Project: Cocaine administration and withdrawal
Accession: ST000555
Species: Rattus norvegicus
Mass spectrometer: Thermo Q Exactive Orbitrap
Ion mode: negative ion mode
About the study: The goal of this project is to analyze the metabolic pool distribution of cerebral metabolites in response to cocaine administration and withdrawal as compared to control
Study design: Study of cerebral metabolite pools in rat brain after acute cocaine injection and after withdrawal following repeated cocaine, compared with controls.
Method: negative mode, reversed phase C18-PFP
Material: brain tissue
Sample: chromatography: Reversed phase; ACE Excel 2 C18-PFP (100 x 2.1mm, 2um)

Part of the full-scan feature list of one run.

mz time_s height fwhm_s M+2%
233.1 139 2.4e4 2 -
358.1 139 1.7e4 2 -
543.7 139 9.1e3 2 -
253.2 139 8.6e3 2 -
617.1 139 7.5e3 3 -
376.2 139 7.1e3 2 -
720.4 139 6.5e3 3 -
149.0 139 6.4e3 4 -
258.1 140 2.7e4 2 -
265.1 140 1.7e4 2 -
244.1 140 6.0e3 4 -
694.0 140 1.3e4 2 -
418.1 140 1.1e4 2 -
221.2 140 6.7e3 2 -
388.2 140 6.6e3 2 -
477.3 141 7.5e3 2 -
715.2 141 6.8e3 4 -
122.1 141 4.2e4 2 -
373.1 141 2.3e4 4 -
647.3 141 2.1e4 3 -
707.1 141 7.4e3 3 27
801.6 142 5.2e4 3 -
248.0 142 2.6e4 2 -
813.2 142 8.7e3 4 -
204.0 142 8.1e3 2 -
971.6 142 7.5e3 3 -
310.1 142 1.0e4 2 -
272.2 142 9.9e3 2 -
330.2 142 9.8e3 2 -
394.1 142 8.1e3 2 -
719.3 142 7.6e3 3 -
389.1 143 3.6e4 2 12
765.5 143 2.9e4 2 11
326.1 143 1.9e4 4 -
325.2 143 8.3e3 2 -
718.4 143 7.0e3 3 -
468.2 143 7.0e3 3 -
948.2 143 6.2e3 4 -
383.2 143 1.2e4 2 -
354.2 143 1.1e4 2 -
776.6 143 7.1e3 5 -
269.2 144 4.4e4 2 10
802.6 144 1.4e4 4 -
648.2 144 1.1e4 3 -
466.2 144 9.7e3 2 -
722.2 144 8.1e3 3 -
458.2 144 1.4e4 2 15
463.2 145 2.5e4 2 21
729.1 145 1.9e4 3 -
572.1 145 8.8e3 3 -
370.3 145 7.3e3 2 -
260.1 145 3.2e4 2 -
322.1 145 3.1e4 2 -
862.1 145 1.5e4 2 -
873.2 145 7.9e3 2 -
373.1 146 1.5e4 2 -
165.0 146 1.1e4 2 -
710.3 146 8.7e3 4 -
792.3 146 8.5e3 3 -
793.1 146 8.1e3 2 -
224.1 146 3.0e4 2 -
192.1 146 2.6e4 2 -
327.1 146 8.9e3 3 -
831.4 146 7.8e3 4 -
314.2 146 7.0e3 2 -
231.1 146 4.9e4 2 -
797.2 146 6.9e3 2 -
890.4 146 6.4e3 3 -
275.1 147 3.0e4 2 -
879.7 147 3.0e4 2 -
227.1 147 1.2e4 2 -
127.1 147 7.6e3 2 -
273.1 148 1.7e4 2 -
988.4 148 1.0e4 4 -
834.0 148 9.5e3 2 -
869.1 148 8.9e3 2 -
468.0 148 8.0e3 2 -
351.2 148 7.2e3 2 -
997.7 148 7.0e3 3 -
576.2 148 7.0e3 2 -
446.2 148 1.1e4 3 24
417.3 148 8.8e3 3 -
914.9 149 8.2e3 3 -
657.2 149 8.2e3 3 -
279.2 149 6.5e3 4 -
363.1 150 1.2e4 2 -
885.0 150 3.0e4 3 -
912.6 150 3.0e4 3 -
884.4 150 2.7e4 3 -
202.1 150 2.3e4 4 -
245.1 150 9.8e3 2 -
402.1 150 9.6e3 2 -
226.2 150 8.4e3 22 -
923.6 150 8.2e3 2 -
450.2 150 7.8e3 4 -
913.0 151 2.0e4 3 -
912.2 151 1.8e4 5 -
954.4 151 1.6e4 3 -
924.2 151 7.5e3 6 -
126.1 151 1.3e4 2 -
